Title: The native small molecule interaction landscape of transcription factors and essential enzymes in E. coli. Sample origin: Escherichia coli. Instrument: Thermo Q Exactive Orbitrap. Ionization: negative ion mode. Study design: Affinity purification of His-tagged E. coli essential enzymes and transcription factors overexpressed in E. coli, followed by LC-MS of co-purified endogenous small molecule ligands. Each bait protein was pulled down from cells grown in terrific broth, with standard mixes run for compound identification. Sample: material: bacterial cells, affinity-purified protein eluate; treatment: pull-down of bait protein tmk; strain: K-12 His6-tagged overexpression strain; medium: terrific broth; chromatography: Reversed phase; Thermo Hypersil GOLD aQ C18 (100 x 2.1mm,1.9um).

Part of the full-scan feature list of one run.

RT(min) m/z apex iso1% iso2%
3.06 341.288 1.7e4 - -
3.06 186.120 1.2e4 - -
3.06 350.838 1.2e4 - -
3.08 157.013 1.5e4 - -
3.08 117.044 1.4e4 - -
3.11 271.228 1.5e4 - -
3.13 269.077 3.1e4 - -
3.13 300.018 2.0e4 - -
3.13 144.054 1.8e4 - -
3.13 201.039 1.2e4 - -
3.15 293.175 1.4e4 - -
3.15 313.165 1.2e4 - -
3.17 270.812 5.2e4 - -
3.17 196.061 1.9e4 - -
3.17 110.035 1.2e4 - -
3.19 204.087 1.4e4 - -
3.19 197.987 1.2e4 - -
3.19 251.128 1.2e4 - -
3.19 131.045 1.1e4 - -
3.21 169.069 1.6e4 - -
3.23 125.899 6.2e4 - -
3.23 215.111 4.8e4 - -
3.23 141.029 1.4e4 - -
3.25 131.053 2.1e4 - -
3.25 134.060 1.3e4 - -
3.28 146.081 3.3e4 - -
3.28 1381.968 1.4e4 - -
3.28 297.959 1.3e4 - -
3.28 321.870 1.3e4 - -
3.30 170.045 5.1e4 - -
3.30 242.103 2.3e4 - -
3.30 240.124 1.9e4 - -
3.30 247.170 1.5e4 - -
3.32 270.215 1.4e4 - -
3.32 132.065 1.3e4 - -
3.32 147.044 1.1e4 - -
3.34 255.160 1.7e4 - -
3.34 201.149 1.5e4 - -
3.36 285.098 1.5e4 - -
3.36 314.033 1.5e4 - -
3.36 186.084 1.3e4 - -
3.38 199.043 3.7e4 - -
3.38 193.107 1.3e4 - -
3.40 159.083 1.3e4 - -
3.43 125.899 7.3e4 - -
3.43 216.095 1.4e4 - -
3.45 230.103 7.7e4 - -
3.45 188.092 3.6e4 - -
3.45 235.118 2.5e4 - -
3.45 222.040 2.4e4 - -
3.45 150.956 2.1e4 - -
3.45 261.098 1.7e4 - -
3.45 158.992 1.7e4 - -
3.45 181.013 1.7e4 - -
3.45 245.066 1.7e4 - -
3.45 283.155 1.6e4 - -
3.45 215.009 1.5e4 - -
3.45 247.118 1.4e4 - -
3.45 224.056 1.4e4 - -
3.45 157.013 1.4e4 - -
3.45 196.024 1.3e4 - -
3.45 117.044 1.3e4 - -
3.47 356.000 1.3e4 - -
3.47 212.056 1.2e4 - -
3.49 199.006 1.6e4 - -
3.51 196.097 3.6e4 - -
3.51 152.107 2.9e4 - -
3.51 247.082 1.7e4 - -
3.53 127.014 1.8e4 - -
3.53 127.002 1.5e4 - -
3.55 257.239 1.8e4 - -
3.55 149.078 1.4e4 - -
3.55 144.054 1.4e4 - -
3.57 160.896 1.7e4 - -
3.57 189.127 1.7e4 - -
3.57 286.002 1.4e4 - -
3.60 116.906 4.6e4 - -
3.60 256.082 2.9e4 - -
3.60 305.124 2.2e4 - -
3.60 319.139 2.0e4 - -
3.60 120.900 1.5e4 - -
3.60 193.050 1.5e4 - -
3.60 231.123 1.4e4 - -
3.60 168.972 1.2e4 - -
3.62 182.045 3.7e4 - -
3.62 224.092 1.4e4 - -
3.62 117.044 1.3e4 - -
3.64 162.048 2.0e4 - -
3.64 187.115 1.6e4 - -
3.66 291.145 5.4e4 - -
3.66 118.903 4.8e4 - -
3.66 116.938 2.1e4 - -
3.66 270.134 1.7e4 - -
3.66 350.870 1.4e4 - -
3.66 123.055 1.2e4 - -
3.68 226.071 1.8e4 - -
3.68 133.065 1.7e4 - -
3.68 116.024 1.3e4 - -
3.68 214.942 1.2e4 - -
3.68 247.170 1.2e4 - -
3.70 209.118 1.6e4 - -
3.70 245.139 1.6e4 - -
3.70 162.981 1.5e4 - -
3.70 277.165 1.3e4 - -
3.72 293.124 3.3e4 - -
3.75 167.034 5.0e4 - -
3.75 269.175 1.5e4 - -
3.75 116.042 1.3e4 - -
3.75 249.097 1.2e4 - -
3.75 149.096 1.1e4 - -
3.77 281.160 1.3e4 - -
3.79 226.994 3.8e4 - -
3.79 275.150 2.5e4 - -
3.79 307.139 2.2e4 - -
3.79 193.050 1.3e4 - -
3.79 221.066 1.2e4 - -
3.81 239.067 2.6e4 - -
3.81 331.139 2.0e4 - -
3.81 195.029 1.9e4 - -
3.81 321.155 1.4e4 - -
3.81 293.160 1.3e4 - -
3.83 285.098 1.6e4 - -
3.83 436.845 1.5e4 - -
3.83 233.190 1.5e4 - -
3.83 255.160 1.3e4 - -
3.85 334.150 4.2e4 - -
3.85 233.924 1.7e4 - -
3.85 157.013 1.3e4 - -
3.85 239.059 1.3e4 - -
3.89 151.042 2.2e4 - -
3.89 171.011 1.9e4 - -
3.89 402.883 1.4e4 - -
3.89 259.155 1.3e4 - -
3.92 313.165 1.4e4 - -
3.92 363.166 1.3e4 - -
3.94 350.838 1.6e4 - -
3.94 137.096 1.2e4 - -
3.96 235.097 1.7e4 - -
3.96 207.102 1.4e4 - -
3.96 211.170 1.4e4 - -
3.96 270.215 1.4e4 - -
3.96 169.069 1.4e4 - -
3.96 154.964 1.4e4 - -
3.98 325.165 2.9e4 - -
3.98 152.985 1.6e4 - -
4.00 351.166 3.7e4 - -
4.00 1381.967 1.5e4 - -
4.00 293.175 1.3e4 - -
4.00 186.084 1.2e4 - -
4.02 202.108 3.5e4 - -
4.02 287.150 1.9e4 - -
4.02 171.847 1.9e4 - -
4.02 286.166 1.8e4 - -
4.02 212.092 1.8e4 - -
4.02 285.098 1.4e4 - -
4.02 215.009 1.3e4 - -
4.04 166.123 3.0e4 - -
4.04 237.134 1.9e4 - -
4.07 210.113 3.8e4 - -
4.07 200.173 2.7e4 - -
4.07 275.104 2.3e4 - -
4.09 157.013 1.4e4 - -
4.11 253.082 1.3e5 - -
4.11 214.144 3.2e4 - -
4.11 170.035 2.1e4 - -
4.11 270.215 1.4e4 - -
4.13 309.170 5.7e4 - -
4.13 349.186 3.4e4 - -
4.13 168.102 2.1e4 - -
4.15 223.097 1.7e4 - -
4.17 317.124 1.6e4 - -
4.17 174.961 1.4e4 - -
4.17 149.079 1.3e4 - -
4.17 209.154 1.1e4 - -
4.19 226.006 2.5e4 - -
4.19 405.212 2.2e4 - -
4.21 118.050 1.4e4 - -
4.24 311.186 4.7e4 - -
4.24 121.031 3.5e4 - -
4.24 250.144 1.4e4 - -
4.24 180.998 1.2e4 - -
4.26 125.899 1.0e5 - -
4.26 393.213 7.2e4 - -
4.26 194.939 4.4e4 - -
4.26 230.946 1.4e4 - -
4.28 231.123 1.4e4 - -
4.28 137.096 1.4e4 - -
4.28 402.883 1.4e4 - -
4.28 118.941 1.3e4 - -
4.30 194.045 7.9e4 - -
4.30 188.100 1.5e4 - -
4.30 271.155 1.5e4 - -
4.30 245.066 1.4e4 - -
4.30 330.308 1.3e4 - -
4.30 180.102 1.2e4 - -
4.32 169.016 2.6e4 - -
4.32 193.050 1.6e4 - -
4.32 269.176 1.6e4 - -
4.32 409.207 1.6e4 - -
4.32 281.160 1.3e4 - -
4.34 130.991 1.5e4 - -
4.36 237.134 1.6e4 - -
4.36 149.079 1.2e4 - -
4.39 407.228 1.7e4 - -
4.41 221.118 1.2e4 - -
4.43 259.155 1.4e4 - -
4.45 232.924 1.2e5 - -
4.45 165.091 1.9e4 - -
4.45 215.009 1.3e4 - -
4.47 198.113 1.2e5 - -
4.47 194.988 2.0e4 - -
4.47 167.107 1.6e4 - -
4.49 235.072 3.9e4 - -
4.51 172.105 2.7e4 - -
4.51 130.094 1.4e4 - -
4.56 317.160 7.8e4 - -
4.56 146.986 6.3e4 - -
4.56 116.938 1.9e4 - -
4.56 227.004 1.8e4 - -
4.56 131.053 1.8e4 - -
4.56 255.160 1.5e4 - -
4.56 281.139 1.5e4 - -
4.56 269.175 1.4e4 - -
4.58 210.983 2.8e4 - -
4.58 451.254 2.3e4 - -
4.58 197.902 1.6e4 - -
4.58 389.181 1.6e4 - -
4.58 211.170 1.4e4 - -
4.60 116.961 1.4e4 - -
4.60 221.066 1.3e4 - -
4.60 350.839 1.3e4 - -
4.62 226.071 5.5e4 - -
4.62 279.087 2.5e4 - -
4.62 127.013 1.8e4 - -
4.62 226.108 1.6e4 - -
4.64 257.175 2.5e4 - -
4.64 174.961 1.3e4 - -
4.64 133.065 1.3e4 - -
4.66 207.138 6.7e4 - -
4.66 219.050 1.6e4 - -
4.68 134.972 1.5e4 - -
4.68 247.170 1.3e4 - -
4.70 176.894 1.6e4 - -
4.70 225.185 1.5e4 - -
4.70 149.096 1.5e4 - -
4.70 117.045 1.1e4 - -
4.73 187.115 1.6e4 - -
4.73 281.139 1.4e4 - -
4.73 135.080 1.3e4 - -
4.75 174.949 1.8e4 - -
4.75 212.092 1.5e4 - -
4.77 182.008 4.9e4 - -
4.77 391.197 2.5e4 - -
4.77 107.016 1.6e4 - -
4.79 186.981 2.5e4 - -
4.79 359.171 2.1e4 - -
4.79 233.924 2.0e4 - -
4.79 210.040 1.7e4 - -
4.79 317.124 1.7e4 - -
4.79 207.065 1.6e4 - -
4.79 150.956 1.5e4 - -
4.79 242.103 1.4e4 - -
4.79 355.340 1.4e4 - -
4.81 285.207 2.9e4 - -
4.81 271.155 1.8e4 - -
4.83 166.983 3.0e4 - -
4.83 216.830 2.4e4 - -
4.83 204.087 1.6e4 - -
4.83 237.134 1.6e4 - -
4.83 214.942 1.6e4 - -
4.83 118.941 1.5e4 - -
4.83 137.096 1.5e4 - -
4.83 330.308 1.3e4 - -
4.83 257.239 1.3e4 - -
4.85 196.061 3.6e4 - -
4.85 315.181 2.4e4 - -
4.85 305.124 1.6e4 - -
4.85 244.985 1.3e4 - -
4.85 271.228 1.3e4 - -
4.85 371.170 1.3e4 - -
4.85 350.838 1.3e4 - -
4.90 195.138 1.8e4 - -
4.90 162.981 1.4e4 - -
4.92 209.154 1.4e4 - -
4.94 201.149 2.1e4 - -
4.94 167.107 1.5e4 - -
4.96 149.063 2.5e4 - -
4.96 223.097 1.7e4 - -
4.96 225.185 1.6e4 - -
4.98 234.932 1.9e4 - -
5.00 302.984 2.1e4 - -
5.00 307.139 1.6e4 - -
5.00 311.149 1.5e4 - -
5.00 130.991 1.3e4 - -
5.02 345.155 2.3e4 - -
5.02 343.139 1.6e4 - -
5.05 208.934 4.6e4 - -
5.05 140.985 2.5e4 - -
5.05 195.050 2.5e4 - -
5.05 341.160 2.1e4 - -
5.05 181.013 1.9e4 - -
5.05 327.145 1.8e4 - -
5.05 207.102 1.7e4 - -
5.05 189.127 1.3e4 - -
5.05 357.155 1.3e4 - -
5.07 297.170 2.7e4 - -
5.07 259.154 1.7e4 - -
5.07 205.034 1.5e4 - -
5.07 287.150 1.4e4 - -
5.09 155.030 4.5e4 - -
5.09 207.050 2.5e4 - -
5.09 166.992 1.9e4 - -
5.09 221.066 1.8e4 - -
5.11 177.055 2.1e4 - -
5.11 196.894 1.8e4 - -
5.11 257.239 1.7e4 - -
5.11 249.097 1.6e4 - -
5.11 211.060 1.6e4 - -
5.13 174.954 7.6e4 - -
5.13 290.893 4.4e4 - -
5.13 176.935 4.1e4 - -
5.13 368.870 3.3e4 - -
5.13 158.992 2.1e4 - -
5.13 317.124 1.7e4 - -
5.13 157.013 1.7e4 - -
5.13 210.931 1.6e4 - -
5.13 233.066 1.6e4 - -
5.13 186.084 1.4e4 - -
5.15 133.068 1.3e5 - -
5.15 163.039 4.0e4 - -
5.15 180.841 3.5e4 - -
5.15 178.843 3.4e4 - -
5.15 330.999 2.8e4 - -
5.15 294.830 2.8e4 - -
5.15 218.851 1.8e4 - -
5.15 233.190 1.6e4 - -
5.17 217.853 7.0e4 - -
5.17 256.846 5.0e4 - -
5.17 342.101 4.1e4 - -
5.17 197.902 3.0e4 - -
5.17 139.002 2.7e4 - -
5.17 351.860 2.2e4 - -
5.17 193.035 2.0e4 - -
5.17 212.092 1.9e4 - -
5.17 163.078 1.9e4 - -
5.17 303.108 1.8e4 - -
5.17 150.956 1.6e4 - -
5.17 230.945 1.5e4 - -
5.19 214.858 3.6e4 - -
5.19 181.050 1.9e4 - -
5.19 343.176 1.7e4 - -
5.22 337.796 1.8e4 - -
5.22 210.040 1.8e4 - -
5.22 340.794 1.6e4 - -
5.24 195.138 1.9e4 - -
5.24 270.215 1.4e4 - -
5.26 119.052 9.5e4 - -
5.26 209.081 2.5e4 - -
5.26 278.828 2.2e4 - -
5.26 269.175 1.5e4 - -
5.28 138.909 2.1e4 - -
5.28 251.128 1.5e4 - -
5.28 109.039 1.4e4 - -
5.28 116.042 1.4e4 - -
5.30 123.080 2.0e4 - -
5.30 144.102 1.9e4 - -
5.30 250.144 1.5e4 - -
5.32 178.902 8.5e4 - -
5.32 221.117 1.7e4 - -
5.32 206.897 1.5e4 - -
5.34 240.087 6.5e4 - -
5.34 234.932 1.6e4 - -
5.34 135.080 1.3e4 - -
5.36 204.946 6.8e4 - -
5.36 262.852 1.8e4 - -
5.36 297.170 1.6e4 - -
5.38 300.810 1.9e4 - -
5.41 242.220 2.7e4 - -
5.41 255.160 2.6e4 - -
5.41 137.096 1.5e4 - -
5.43 244.874 5.6e4 - -
5.43 181.013 1.8e4 - -
5.43 269.077 1.7e4 - -
5.43 218.895 1.6e4 - -
5.43 196.024 1.4e4 - -
5.45 241.870 1.9e4 - -
5.45 194.988 1.8e4 - -
5.45 118.941 1.8e4 - -
5.45 263.113 1.4e4 - -
5.45 212.092 1.4e4 - -
5.49 284.867 4.5e4 - -
5.49 113.034 3.0e4 - -
5.49 176.894 2.7e4 - -
5.49 331.283 2.4e4 - -
5.49 285.207 2.3e4 - -
5.49 109.028 2.0e4 - -
5.49 139.050 1.9e4 - -
5.49 237.134 1.8e4 - -
5.49 331.139 1.7e4 - -
5.49 167.107 1.6e4 - -
